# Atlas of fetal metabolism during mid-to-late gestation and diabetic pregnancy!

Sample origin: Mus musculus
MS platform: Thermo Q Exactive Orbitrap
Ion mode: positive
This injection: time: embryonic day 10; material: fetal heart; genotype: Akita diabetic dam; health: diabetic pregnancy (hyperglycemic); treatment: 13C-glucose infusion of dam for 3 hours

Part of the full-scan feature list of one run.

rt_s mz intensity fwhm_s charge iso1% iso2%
505 296.2584 1.4e4 71 - - -
505 330.0729 1.4e4 13 - - -
505 280.1624 1.3e4 448 - - -
505 616.1769 1.2e4 64 - - -
505 252.1443 1.1e4 227 - - -
505 215.1642 1.0e4 54 - - -
508 560.0791 1.3e5 16 1 18 -
508 195.0031 9.4e4 16 - - -
508 178.0088 7.9e4 19 - - -
508 238.0922 6.7e4 33 - - -
508 511.0967 4.5e4 16 - - -
508 381.0794 4.2e4 19 - - -
508 271.1038 3.9e4 23 - - -
508 298.1011 3.4e4 16 - - -
508 476.1612 3.3e4 19 - - -
508 306.0583 3.3e4 13 - - -
508 134.0279 3.0e4 16 - - -
508 456.2007 3.0e4 19 - - -
508 156.0702 2.9e4 40 - - -
508 156.1025 2.5e4 54 - - -
508 582.0612 2.2e4 16 - - -
508 304.1005 2.1e4 13 - - -
508 308.0642 1.9e4 16 - - -
508 176.0312 1.9e4 23 - - -
508 325.1127 1.7e4 16 - - -
508 324.0457 1.6e4 13 - - -
508 228.1960 1.4e4 335 - - -
508 165.1136 1.3e4 161 - - -
508 319.1332 1.3e4 23 - - -
511 260.0878 9.4e4 23 - - -
511 282.1183 6.2e4 23 - - -
511 310.1132 5.6e4 19 - - -
511 190.0473 3.3e4 16 - - -
511 226.0381 3.1e4 26 - - -
511 164.0555 2.4e4 23 - - -
511 249.1082 2.0e4 16 - - -
511 190.1438 1.2e4 37 - - -
515 431.0727 7.7e4 20 - - -
515 343.1234 3.8e4 26 - - -
515 172.0719 3.7e4 23 - - -
515 212.0101 3.4e4 20 - - -
515 156.0406 2.8e4 20 - - -
515 145.0497 2.5e4 23 - - -
515 315.0799 2.0e4 19 - - -
515 255.0090 1.7e4 27 - - -
515 212.1218 1.6e4 33 - - -
515 306.0756 1.3e4 13 - - -
518 325.0431 2.2e5 20 1 16 -
518 212.1270 8.2e4 33 - - -
518 212.0868 8.0e4 40 - - -
518 342.0696 5.4e4 23 - - -
518 347.0249 4.5e4 23 - - -
518 220.0816 3.0e4 33 - - -
518 180.0870 2.6e4 47 - - -
518 395.1091 2.5e4 17 - - -
518 136.0970 2.4e4 27 - - -
518 234.1086 2.2e4 27 - - -
518 246.1337 1.6e4 51 - - -
518 293.0979 1.4e4 13 - - -
521 630.0716 2.1e5 24 1 24 12
521 234.0251 1.9e5 20 - - -
521 204.0868 1.8e5 20 1 12 10
521 308.0910 1.1e5 68 1 11 -
521 423.1308 1.1e5 17 - - -
521 423.0788 9.6e4 13 - - -
521 819.1248 9.1e4 17 1 29 -
521 290.0204 7.6e4 20 - - -
521 216.0146 7.0e4 20 - - -
521 192.0327 5.6e4 20 - - -
521 260.0531 5.5e4 17 - - -
521 652.0534 5.1e4 24 1 21 -
521 614.1093 4.3e4 20 1 23 -
521 428.0368 4.2e4 20 - - -
521 841.1050 4.0e4 13 - - -
521 184.0244 3.8e4 20 - - -
521 445.0608 3.0e4 17 - - -
521 646.0404 2.7e4 20 - - -
521 237.9963 2.6e4 20 - - -
521 213.0403 2.5e4 13 - - -
521 138.0551 2.3e4 17 - - -
521 536.0793 2.3e4 13 - - -
521 422.0358 2.2e4 17 - - -
521 249.9990 2.2e4 17 - - -
521 159.1492 2.1e4 24 - - -
521 175.0828 1.9e4 23 - - -
521 312.0023 1.8e4 17 - - -
521 156.0845 1.7e4 54 - - -
521 188.0553 1.7e4 26 - - -
521 143.0817 1.5e4 254 - - -
521 305.1455 1.4e4 17 - - -
521 174.0398 1.4e4 13 - - -
521 256.0070 1.1e4 13 - - -
521 636.0906 1.1e4 13 - - -
521 291.0170 1.1e4 14 - - -
521 173.1172 1.0e4 436 - - -
521 668.0217 9.7e3 13 - - -
521 113.1078 9.5e3 255 - - -
521 415.2112 8.1e3 164 - - -
521 218.1388 7.7e3 429 - - -
525 171.0055 1.5e5 20 - - -
525 191.0664 9.2e4 20 - - -
525 188.0320 9.0e4 17 - - -
525 615.1547 8.7e4 20 1 26 -
525 212.1057 7.0e4 38 - - -
525 152.0555 4.8e4 20 - - -
525 182.0662 4.6e4 14 - - -
525 272.0878 3.6e4 20 - - -
525 241.0313 3.5e4 20 - - -
525 198.0402 2.7e4 20 - - -
525 212.0523 2.6e4 20 - - -
525 185.0559 2.3e4 24 - - -
525 404.0236 2.2e4 14 - - -
525 187.0216 2.0e4 17 - - -
525 212.0330 2.0e4 20 - - -
525 263.0873 1.9e4 27 - - -
525 176.0668 1.9e4 17 - - -
525 174.0156 1.7e4 14 - - -
525 631.1358 1.5e4 13 - - -
525 284.9898 1.5e4 14 - - -
525 342.2024 1.5e4 30 - - -
525 212.1118 1.3e4 160 - - -
525 405.0094 1.3e4 13 - - -
525 244.1180 1.1e4 75 - - -
525 210.0614 1.0e4 20 - - -
525 608.2405 7.4e3 20 - - -
525 234.0399 6.9e3 31 - - -
528 235.0926 1.7e5 17 - - -
528 90.0920 8.3e4 27 - - -
528 515.1479 5.0e4 20 - - -
528 263.0080 4.5e4 17 - - -
528 169.0245 4.1e4 20 - - -
528 192.9875 3.9e4 20 - - -
528 280.0347 3.3e4 20 - - -
528 103.0620 2.9e4 31 - - -
528 214.9692 2.6e4 20 - - -
528 450.1276 2.0e4 20 - - -
528 186.0511 1.9e4 27 - - -
528 212.0719 1.6e4 30 - - -
528 262.0688 1.4e4 14 - - -
528 157.0110 1.4e4 17 - - -
528 324.1290 1.3e4 14 - - -
528 139.0504 1.2e4 92 - - -
528 240.1709 1.2e4 21 - - -
528 288.2532 9.3e3 158 - - -
528 290.0982 8.8e3 14 - - -
532 353.0620 5.6e4 17 - - -
532 749.1086 4.1e4 17 - - -
532 375.0442 2.5e4 14 - - -
532 171.0880 1.9e4 34 - - -
532 212.0785 1.7e4 28 - - -
532 284.0977 1.1e4 17 - - -
532 275.1714 9.1e3 23 - - -
532 257.1691 8.3e3 34 - - -
532 170.1290 7.3e3 69 - - -
535 422.1242 1.1e5 21 - - -
535 262.1033 5.7e4 27 - - -
535 293.0843 3.8e4 21 - - -
535 204.1346 3.7e4 21 - - -
535 241.0490 3.0e4 21 - - -
535 382.1344 2.8e4 24 - - -
535 334.0064 1.3e4 14 - - -
535 289.1620 1.1e4 35 - - -
535 288.1289 9.9e3 14 - - -
535 274.1761 8.3e3 94 - - -
535 151.0867 7.5e3 326 - - -
538 353.1141 1.3e5 28 1 11 -
538 220.0038 1.1e5 28 - - -
538 232.1406 1.0e5 21 - - -
538 241.9857 4.8e4 31 - - -
538 268.1028 4.3e4 28 - - -
538 349.0543 2.9e4 17 - - -
538 325.0924 2.2e4 21 - - -
538 156.0568 2.1e4 28 - - -
538 142.0080 1.9e4 27 - - -
538 212.1160 1.8e4 30 - - -
538 142.0324 1.4e4 21 - - -
538 142.0714 1.3e4 17 - - -
538 171.1379 1.2e4 52 - - -
538 438.1015 1.1e4 14 - - -
538 142.0315 1.1e4 21 - - -
538 277.0948 9.0e3 107 - - -
538 245.0897 7.8e3 17 - - -
538 166.0864 7.7e3 290 - - -
542 250.0510 1.9e5 55 1 7 8
542 305.0274 1.8e5 21 - - -
542 185.9905 1.3e5 27 - - -
542 276.1555 8.8e4 21 - - -
542 424.0646 8.5e4 14 - - -
542 205.0351 6.7e4 24 - - -
542 327.0089 6.1e4 24 - - -
542 343.0122 5.6e4 21 - - -
542 146.1653 5.5e4 97 - - -
542 446.0465 4.4e4 14 - - -
542 179.9824 4.2e4 24 - - -
542 375.0961 4.1e4 24 - - -
542 262.0265 3.8e4 24 - - -
542 364.9942 3.7e4 21 - - -
542 246.0490 3.6e4 24 - - -
542 220.9995 3.1e4 24 - - -
542 205.0226 2.9e4 24 - - -
542 221.0772 2.8e4 21 - - -
542 260.9925 2.5e4 24 - - -
542 466.0208 2.3e4 14 - - -
542 245.0149 2.2e4 31 - - -
542 201.9645 1.9e4 27 - - -
542 131.1181 1.8e4 24 - - -
542 522.2031 1.8e4 38 - - -
542 120.9665 1.7e4 24 - - -
542 290.0846 1.7e4 21 - - -
542 345.9593 1.5e4 27 - - -
542 494.1336 1.5e4 14 - - -
542 362.0189 1.5e4 17 - - -
542 234.1450 1.4e4 28 - - -
542 342.9740 1.3e4 17 - - -
542 205.1186 1.3e4 21 - - -
542 190.9928 1.2e4 17 - - -
542 527.1589 1.2e4 31 - - -
542 225.9702 1.1e4 24 - - -
542 348.9911 1.1e4 17 - - -
542 223.0326 9.9e3 17 - - -
542 248.0531 9.2e3 17 - - -
542 516.1165 9.0e3 14 - - -
542 468.9684 8.7e3 14 - - -
542 363.9701 8.5e3 21 - - -
542 143.0237 8.0e3 14 - - -
542 191.1028 7.7e3 14 - - -
545 262.1508 3.3e4 34 - - -
545 218.1248 3.2e4 31 - - -
545 207.9725 3.1e4 31 - - -
545 160.1082 2.9e4 24 - - -
545 200.0192 1.7e4 24 - - -
545 263.9675 1.7e4 27 - - -
545 190.1189 1.5e4 14 - - -
545 344.0590 1.5e4 14 - - -
545 326.9970 1.5e4 17 - - -
545 405.1994 1.2e4 90 - - -
545 323.9777 1.0e4 21 - - -
545 76.0764 9.6e3 14 - - -
545 248.0876 8.6e3 14 - - -
545 92.0712 7.4e3 177 - - -
545 414.1402 7.2e3 14 - - -
545 241.9478 7.0e3 17 - - -
549 244.0792 1.5e5 24 1 10 -
549 193.0950 9.9e4 38 - - -
549 335.0736 5.9e4 21 - - -
549 219.0267 5.5e4 24 - - -
549 261.1210 2.9e4 104 - - -
549 383.1157 2.6e4 17 - - -
549 198.0973 2.3e4 31 - - -
549 301.0705 1.5e4 21 - - -
549 260.0443 1.2e4 17 - - -
549 243.0324 1.1e4 17 - - -
549 465.0781 1.0e4 14 - - -
549 300.0368 9.8e3 17 - - -
549 285.0932 9.8e3 17 - - -
549 397.0780 8.7e3 28 - - -
549 216.0666 7.8e3 84 - - -
549 264.1442 7.3e3 17 - - -
552 324.0590 6.1e4 28 - - -
552 104.0941 5.3e4 28 - - -
552 697.2170 4.7e4 21 1 27 -
552 357.0557 1.3e4 17 - - -
552 402.0563 1.1e4 14 - - -
552 262.1394 1.1e4 17 - - -
552 104.0595 7.7e3 80 - - -
552 424.0389 7.1e3 31 - - -
552 113.0601 5.2e3 56 - - -
556 338.0858 4.8e4 42 - - -
556 588.0866 1.8e4 14 - - -
556 174.0398 1.6e4 21 - - -
556 148.0969 1.6e4 34 - - -
559 104.0957 1.0e5 31 - - -
559 104.1352 6.8e4 21 - - -
559 104.1104 5.6e4 24 - - -
559 346.0409 2.7e4 31 - - -
559 366.0808 2.3e4 24 - - -
559 212.1747 2.1e4 28 - - -
559 104.1028 2.1e4 24 - - -
559 112.0510 1.2e4 28 - - -
559 143.1180 9.8e3 31 - - -
559 282.0997 6.5e3 17 - - -
559 144.1133 5.4e3 14 - - -
559 215.1028 5.4e3 41 - - -
563 104.1184 7.8e4 20 - - -
563 104.1364 6.6e4 24 - - -
563 469.0500 5.8e4 17 - - -
563 205.0821 5.2e4 21 - - -
563 283.0188 5.1e4 24 1 13 -
563 304.1614 3.7e4 24 - - -
563 243.0264 2.9e4 28 - - -
563 227.0636 2.4e4 21 - - -
563 205.1548 2.4e4 20 - - -
563 178.9927 2.1e4 21 - - -
563 265.1118 2.1e4 31 - - -
563 157.0972 1.5e4 181 - - -
563 156.1296 8.6e3 45 - - -
563 219.1339 8.3e3 14 - - -
563 145.1337 6.9e3 17 - - -
566 261.0370 5.6e4 20 1 13 -
566 212.0119 3.7e4 52 - - -
566 184.0354 3.1e4 20 - - -
566 104.1003 1.3e4 28 - - -
566 206.0175 1.2e4 14 - - -
566 186.8961 1.2e4 38 - - -
566 421.3219 5.8e3 20 - - -
570 189.1348 3.3e4 38 - - -
570 337.1715 2.7e4 21 - - -
570 295.1499 9.4e3 45 - - -
570 146.1177 8.4e3 245 - - -
570 118.0502 6.2e3 31 - - -
573 191.0664 1.4e5 17 1 9 -
573 213.0481 4.0e4 21 - - -
573 273.0369 2.7e4 21 - - -
573 291.0474 2.5e4 17 - - -
573 313.0293 2.1e4 21 - - -
573 408.1069 1.3e4 14 - - -
573 484.1166 1.1e4 17 - - -
573 308.0742 1.0e4 14 - - -
573 684.2550 9.1e3 24 - - -
573 99.0558 6.4e3 76 - - -
573 346.9820 5.2e3 49 - - -
573 118.1005 5.1e3 35 - - -
576 291.1298 1.6e5 17 1 18 6
576 405.0093 1.3e5 17 1 15 -
576 589.0454 1.2e5 17 1 29 18
576 273.1478 9.3e4 24 - - -
576 587.0987 4.4e4 17 1 32 29
576 590.1090 4.2e4 17 - - -
576 611.0278 3.6e4 17 1 27 -
576 300.1917 1.8e4 21 - - -
576 278.0191 1.7e4 17 - - -
576 205.1185 1.6e4 21 - - -
576 592.0551 1.6e4 17 - - -
576 252.9931 1.5e4 24 - - -
576 567.0624 1.4e4 17 - - -
576 595.0654 1.3e4 17 - - -
576 198.0277 9.5e3 14 - - -
576 426.9910 8.8e3 14 - - -
576 633.0091 8.8e3 17 - - -
576 183.0290 8.6e3 17 - - -
576 353.2069 6.1e3 24 - - -
576 187.1443 5.7e3 28 - - -
576 504.3237 4.8e3 24 - - -
576 274.2741 4.3e3 38 - - -
580 422.0359 7.0e4 17 1 15 -
580 117.1026 2.0e4 31 - - -
580 254.0330 1.1e4 21 - - -
580 156.1385 4.6e3 17 - - -
583 242.6419 2.0e4 17 - - -
583 115.1234 8.8e3 242 - - -
583 198.9648 8.6e3 17 - - -
583 250.1287 8.3e3 25 - - -
583 140.0375 7.8e3 21 - - -
583 240.1709 6.5e3 25 - - -
587 427.0952 2.2e5 18 1 14 8
587 100.1126 1.3e5 35 1 8 -
587 449.0773 5.4e4 18 - - -
587 364.0652 5.4e4 21 - - -
587 319.1135 2.2e4 18 - - -
587 508.0032 2.1e4 46 - - -
587 538.0838 1.7e4 18 - - -
587 386.0471 1.5e4 18 - - -
587 221.0144 1.1e4 14 - - -
587 471.0596 1.0e4 14 - - -
587 570.9992 7.9e3 35 - - -
587 212.9859 5.3e3 32 - - -
587 167.1545 4.8e3 35 - - -
590 134.1178 1.8e5 24 1 7 -
590 177.0508 1.4e5 21 1 15 -
590 199.0326 7.1e4 18 1 17 -
590 134.0450 4.4e4 25 - - -
590 183.0402 3.0e4 25 - - -
590 221.1495 2.1e4 21 - - -
590 215.0067 1.2e4 14 - - -
590 76.0764 8.7e3 21 - - -
590 124.0041 5.8e3 31 - - -
590 128.0709 5.3e3 14 - - -
590 102.1282 4.3e3 39 - - -
594 278.0636 2.1e5 18 1 14 8
594 283.0189 1.7e5 18 1 15 8
594 261.0371 1.2e5 18 1 13 -
594 225.0160 7.0e4 18 - - -
594 243.0265 5.4e4 18 - - -
594 305.0008 4.8e4 18 - - -
594 284.0836 2.5e4 18 - - -
594 289.0390 1.7e4 18 - - -
594 340.0103 1.6e4 18 - - -
594 281.0736 1.4e4 18 - - -
594 494.1073 1.4e4 18 - - -
594 360.9961 1.3e4 14 - - -
594 267.0568 1.3e4 18 - - -
594 286.0289 1.1e4 18 - - -
594 127.0393 1.0e4 18 - - -
594 207.0058 9.9e3 14 - - -
594 231.0361 7.3e3 14 - - -
594 264.0474 6.4e3 14 - - -
594 135.0806 4.6e3 24 - - -
597 173.1287 5.1e4 28 - - -
597 375.1144 1.8e4 18 - - -
597 290.1458 1.5e4 21 - - -
